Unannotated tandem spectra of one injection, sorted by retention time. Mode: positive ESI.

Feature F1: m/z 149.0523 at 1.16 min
strong (>30%): 84.963 105.033 106.033 122.020 125.047
medium (5-30%): 88.952 108.988 121.028 130.966

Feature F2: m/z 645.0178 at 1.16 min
strong (>30%): 202.931 271.013 289.054 333.933 334.968 337.097 388.247 391.928 395.934 398.869 410.951 435.096 435.376 495.456 498.749 513.999 514.781 521.922 526.202 538.183 539.019 587.606

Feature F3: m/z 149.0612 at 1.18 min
strong (>30%): 149.060
medium (5-30%): 105.034 121.028 135.046 139.018
weak (<5%): 84.044 95.068 108.086 122.017 122.032 131.980

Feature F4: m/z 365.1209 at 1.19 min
strong (>30%): 133.047 158.930 177.015 189.043 193.040 194.987 201.013 203.108 225.988 235.008 237.968 244.983 250.114 265.130 336.204 337.169 337.205 338.220 342.153 342.202 342.966

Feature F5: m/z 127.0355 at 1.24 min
strong (>30%): 127.039
medium (5-30%): 84.959 97.012 102.967 114.033 115.045
weak (<5%): 81.037 85.040 100.988 116.971

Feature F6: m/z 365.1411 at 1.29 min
strong (>30%): 365.138
medium (5-30%): 107.859 112.887 193.235 197.026 201.080 205.003 214.966 246.932 249.034 274.903 277.937 284.017 316.921 320.008 333.392 339.905 355.225 363.244
weak (<5%): 159.008 248.960 292.920

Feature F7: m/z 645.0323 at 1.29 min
strong (>30%): 132.989 292.819 297.969 304.975 322.891 335.183 342.903 349.362 404.988 412.874 424.108 427.449 432.313 458.459 493.838 494.887 509.344 530.904 584.890 585.118 616.871 641.514

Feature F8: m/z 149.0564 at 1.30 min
strong (>30%): 149.060
medium (5-30%): 95.050 105.035 122.017 128.025 132.000
weak (<5%): 84.958 99.003 106.040 110.015 111.040 121.027 126.997 129.021 132.100 140.948

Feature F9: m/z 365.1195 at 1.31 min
strong (>30%): 151.100 176.028 182.104 192.000 199.090 219.008 221.859 224.918 235.029 237.162 249.168 256.971 261.047 270.100 287.978 292.107 317.029 321.211 322.167 337.204 341.231 356.966

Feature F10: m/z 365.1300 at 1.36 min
strong (>30%): 365.135
medium (5-30%): 166.074 232.927 232.995 243.100 246.940 273.997 297.043 344.079 363.241

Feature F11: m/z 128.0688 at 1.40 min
strong (>30%): 104.950 109.028 120.978 128.069

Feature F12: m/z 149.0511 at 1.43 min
strong (>30%): 105.035 122.015
medium (5-30%): 129.071 132.002

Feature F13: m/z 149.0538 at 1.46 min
strong (>30%): 105.034 131.908 132.004
medium (5-30%): 84.959 88.074 132.102 133.008

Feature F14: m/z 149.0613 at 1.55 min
strong (>30%): 149.060
medium (5-30%): 105.031
weak (<5%): 93.073 120.045 124.021 127.002 130.010 130.085

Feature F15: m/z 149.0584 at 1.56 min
strong (>30%): 149.060
medium (5-30%): 99.006 105.034 114.960 118.007 122.019 123.022 126.994 132.005 133.015
weak (<5%): 130.001

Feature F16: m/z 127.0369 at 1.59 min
strong (>30%): 84.960 127.039
medium (5-30%): 82.037 84.056 85.041 85.942 86.959 120.981
weak (<5%): 102.968

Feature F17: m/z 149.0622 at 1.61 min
strong (>30%): 105.032 149.060
medium (5-30%): 89.012 89.064 99.006 140.951
weak (<5%): 126.998

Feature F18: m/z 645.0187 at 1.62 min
strong (>30%): 125.031 333.811 337.028 359.061 388.847 401.914 418.970 424.437 433.880 445.094 465.925 507.053 543.970 569.521 608.811 645.015
medium (5-30%): 141.092 352.915 377.009 422.244 449.906 607.017

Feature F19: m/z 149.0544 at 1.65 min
strong (>30%): 88.014 99.045 105.027 130.088 132.006
medium (5-30%): 88.951 104.011 126.066 135.018 140.950 141.014

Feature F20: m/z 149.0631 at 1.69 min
strong (>30%): 149.059
medium (5-30%): 105.034 130.975
weak (<5%): 77.038 81.929 102.094 102.968 107.049 123.034 130.014 131.010 132.003 135.992

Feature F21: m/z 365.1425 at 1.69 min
strong (>30%): 156.948 161.010 168.036 169.992 176.978 195.123 215.021 229.102 249.040 250.928 269.929 298.957 310.150 329.101 330.979 337.203

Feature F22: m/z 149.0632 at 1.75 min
strong (>30%): 149.060
medium (5-30%): 88.078 105.033 125.001 126.043
weak (<5%): 80.992

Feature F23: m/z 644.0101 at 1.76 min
strong (>30%): 644.009
medium (5-30%): 201.971 240.947 315.115 315.991 318.361 330.138 337.204 402.020 404.959 426.080 439.777 443.092 477.022 477.973 478.971 496.892 525.314 547.164 566.360 602.021 619.986

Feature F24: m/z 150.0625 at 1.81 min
strong (>30%): 105.033 126.978 127.971 132.005 133.065 140.955 146.991

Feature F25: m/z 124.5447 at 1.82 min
strong (>30%): 84.960 96.091

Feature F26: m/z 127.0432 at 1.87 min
strong (>30%): 82.065 84.961 108.043 110.093 118.971

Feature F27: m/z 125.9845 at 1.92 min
strong (>30%): 84.960 102.968
medium (5-30%): 95.086 105.013 120.955 120.971

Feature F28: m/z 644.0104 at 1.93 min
strong (>30%): 644.012
medium (5-30%): 187.113 424.797 444.440 486.996 487.933 499.589 504.752 518.958 547.302 641.015 642.335
weak (<5%): 312.927 330.940 341.995 373.959 419.399 450.266 470.027 528.881 581.966 624.970

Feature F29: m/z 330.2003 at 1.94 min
strong (>30%): 149.059
medium (5-30%): 97.107 116.074 120.084 121.030 135.000 150.061 177.016 195.068 196.954 199.972 211.080 226.967 247.043 253.079 255.105 264.899 273.047 277.940 307.017 315.117 330.201

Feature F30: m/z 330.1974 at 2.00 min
strong (>30%): 149.060
medium (5-30%): 83.059 105.036 121.033 141.055 143.120 149.027 150.049 150.064 165.159 183.148 189.010 206.002 225.133 241.113 246.094 259.035 270.916 273.022 286.846 311.299 315.205

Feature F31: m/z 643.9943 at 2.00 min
strong (>30%): 141.103 276.924 316.056 317.927 381.405 405.001 409.238 419.846 434.007 434.096 449.899 455.021 461.937 466.903 473.914 479.045 498.063 505.449 517.999 524.326 542.015 542.896

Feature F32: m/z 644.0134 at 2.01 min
strong (>30%): 644.016
medium (5-30%): 154.071 279.971 336.942 341.940 359.179 409.247 416.822 444.093 497.893 506.947 518.498 560.148 597.431 618.357 640.993
weak (<5%): 126.059 192.948 225.923 340.908 465.198 622.032

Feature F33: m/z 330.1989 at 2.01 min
strong (>30%): 149.059
medium (5-30%): 105.036 119.088 169.133 172.083 174.127 178.174 195.031 201.119 209.936 211.143 234.949 235.112 249.094 260.048 263.079 264.982 265.127 267.031 275.931 293.188

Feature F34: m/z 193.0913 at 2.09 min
strong (>30%): 146.061
medium (5-30%): 84.958 99.007 104.012 128.023 128.051 135.024 135.040 147.064 151.941 160.022 174.057 176.063 183.040

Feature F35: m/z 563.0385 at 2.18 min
strong (>30%): 293.017
medium (5-30%): 108.046 153.076 157.006 196.946 227.106 239.122 241.303 250.182 291.094 294.011 304.853 310.907 311.047 312.875 330.930 375.325 392.976 448.964 455.973 475.995 488.985

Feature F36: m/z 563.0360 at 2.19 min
strong (>30%): 293.015
medium (5-30%): 156.015 198.136 245.110 272.030 294.020 311.021 334.977 363.015 418.156 429.453 469.952 488.989 496.225 512.963
weak (<5%): 81.034 295.155 314.912 349.006 362.954 531.513 538.255

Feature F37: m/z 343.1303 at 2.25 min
strong (>30%): 163.073 343.134
medium (5-30%): 105.034 111.043 167.050 169.038 213.064 217.956 255.980 287.905 300.979 313.207 331.853
weak (<5%): 171.851 217.030 222.047 227.173 235.952 259.026 262.916 284.995 327.207

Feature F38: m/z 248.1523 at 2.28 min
strong (>30%): 155.120 248.151
medium (5-30%): 84.083 107.050 108.089 109.058 119.049 120.060 152.998 156.127 169.051 197.100 203.226 206.004 210.073 214.102 225.089 226.065 227.140 237.065 237.106 241.037

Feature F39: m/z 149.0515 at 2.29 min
strong (>30%): 105.033
medium (5-30%): 106.067 107.061 116.000 120.082 122.001 122.019 132.001 136.935

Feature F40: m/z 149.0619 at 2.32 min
strong (>30%): 149.060
medium (5-30%): 99.005 105.032 112.011 122.020 129.027
weak (<5%): 97.035 106.040 106.852 121.064

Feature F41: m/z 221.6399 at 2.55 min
strong (>30%): 107.049 206.117
medium (5-30%): 108.052 121.063 188.126 207.115
weak (<5%): 149.056 171.147 178.119 206.085 213.165

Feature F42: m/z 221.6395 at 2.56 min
strong (>30%): 107.050 206.118
medium (5-30%): 108.051 121.063 207.118

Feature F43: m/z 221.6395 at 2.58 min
strong (>30%): 107.049 206.119
medium (5-30%): 100.078 108.052 109.065 149.060 171.153 206.089 207.121
weak (<5%): 105.052 207.049

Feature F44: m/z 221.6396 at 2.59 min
strong (>30%): 107.050 206.116
medium (5-30%): 100.076 121.064 219.021
weak (<5%): 183.000 192.998

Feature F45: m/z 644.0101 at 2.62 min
strong (>30%): 644.012
medium (5-30%): 111.048 141.017 198.994 262.988 264.805 291.010 297.187 301.963 307.006 404.999 423.049 482.362 483.687 484.468 500.879 516.045 530.577 555.043 561.113 592.783 640.999

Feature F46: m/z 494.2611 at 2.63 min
strong (>30%): 494.263
medium (5-30%): 201.057 215.023 250.986 254.924 268.878 337.106 350.120 353.119 355.229 366.829 371.215 407.048 417.770 420.504 421.210 423.038 437.223 465.172 467.205 479.238 488.284

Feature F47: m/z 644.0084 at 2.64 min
strong (>30%): 644.010
medium (5-30%): 142.979 168.040 181.018 209.047 273.920 282.097 318.148 330.960 349.173 353.154 358.952 372.958 428.433 475.475 477.418 521.055 560.640 562.674 590.342 595.148 599.088

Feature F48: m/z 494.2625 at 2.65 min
strong (>30%): 494.261
medium (5-30%): 225.090 229.059 246.918 264.920 329.086 349.063 353.685 389.967 406.671 426.892 444.809 478.198 491.298
weak (<5%): 152.074 251.060 252.037 323.113 337.215 351.045 365.045 459.138

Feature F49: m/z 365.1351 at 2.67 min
strong (>30%): 365.131
medium (5-30%): 200.988 201.122 204.019 210.999 218.102 219.147 235.142 250.948 253.970 259.977 264.987 267.094 273.112 288.075 306.130 311.128 313.933 339.219 343.052 344.955 363.242

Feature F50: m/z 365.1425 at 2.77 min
strong (>30%): 112.990 160.988 171.054 188.023 203.172 215.057 224.940 235.023 242.965 243.098 259.969 268.945 270.921 282.981 295.005 312.902 327.110 330.142 331.219 341.005 359.971 363.141

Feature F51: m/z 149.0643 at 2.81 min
strong (>30%): 105.033 149.061
medium (5-30%): 90.982 130.088 132.002 139.037
weak (<5%): 78.996 105.978 126.067 130.043

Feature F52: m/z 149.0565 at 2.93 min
strong (>30%): 105.033
medium (5-30%): 105.106 105.131 121.077 134.046

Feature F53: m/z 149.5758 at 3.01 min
strong (>30%): 80.989 105.032 113.963 120.015 122.019 135.035 137.041 139.014 145.077 146.030 148.039

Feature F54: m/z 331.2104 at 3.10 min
strong (>30%): 149.059 331.209
medium (5-30%): 105.032 136.090 149.031 152.985 193.061 199.074 203.129 210.949 223.135 231.098 247.021 253.074 254.877 256.829 268.090 270.057 291.062 303.129 329.142 329.177

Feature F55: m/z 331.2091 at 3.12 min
strong (>30%): 149.060 331.210
medium (5-30%): 329.190
weak (<5%): 99.082 125.062 171.149 201.950 227.064 237.103 243.046 247.023 250.877 266.277 273.173 276.095 279.084 284.354 288.091 288.943 290.879 306.027 309.094

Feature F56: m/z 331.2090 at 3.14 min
strong (>30%): 149.059 331.210
medium (5-30%): 329.189
weak (<5%): 105.032 116.117 139.968 148.079 150.062 151.096 151.905 203.045 210.901 213.072 231.959 232.026 237.043 237.112 250.053 250.948 272.121 284.935 288.168

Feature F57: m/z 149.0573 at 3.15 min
strong (>30%): 105.034 149.059
medium (5-30%): 101.009 105.964 122.021 122.070 123.957 125.029 127.997 128.019 130.086 136.050 142.018
weak (<5%): 109.099

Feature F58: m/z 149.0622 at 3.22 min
strong (>30%): 149.059
medium (5-30%): 97.004 105.034 132.001
weak (<5%): 77.039 130.048 130.083 130.964

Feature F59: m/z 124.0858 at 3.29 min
strong (>30%): 124.086
medium (5-30%): 79.054 80.046 119.943 122.033

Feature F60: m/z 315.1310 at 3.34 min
strong (>30%): 149.061
medium (5-30%): 105.033 150.060 192.032 248.051 264.050
weak (<5%): 111.102

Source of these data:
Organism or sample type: Homo sapiens
MS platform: impact
Preparation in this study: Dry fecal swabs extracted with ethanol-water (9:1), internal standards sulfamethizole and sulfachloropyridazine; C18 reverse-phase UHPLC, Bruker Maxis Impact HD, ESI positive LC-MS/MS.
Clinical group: healthy
Material: feces
Time: day 12
Method: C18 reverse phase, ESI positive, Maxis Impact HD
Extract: ethanol-water (9:1)
Project: Malawi Legume Study
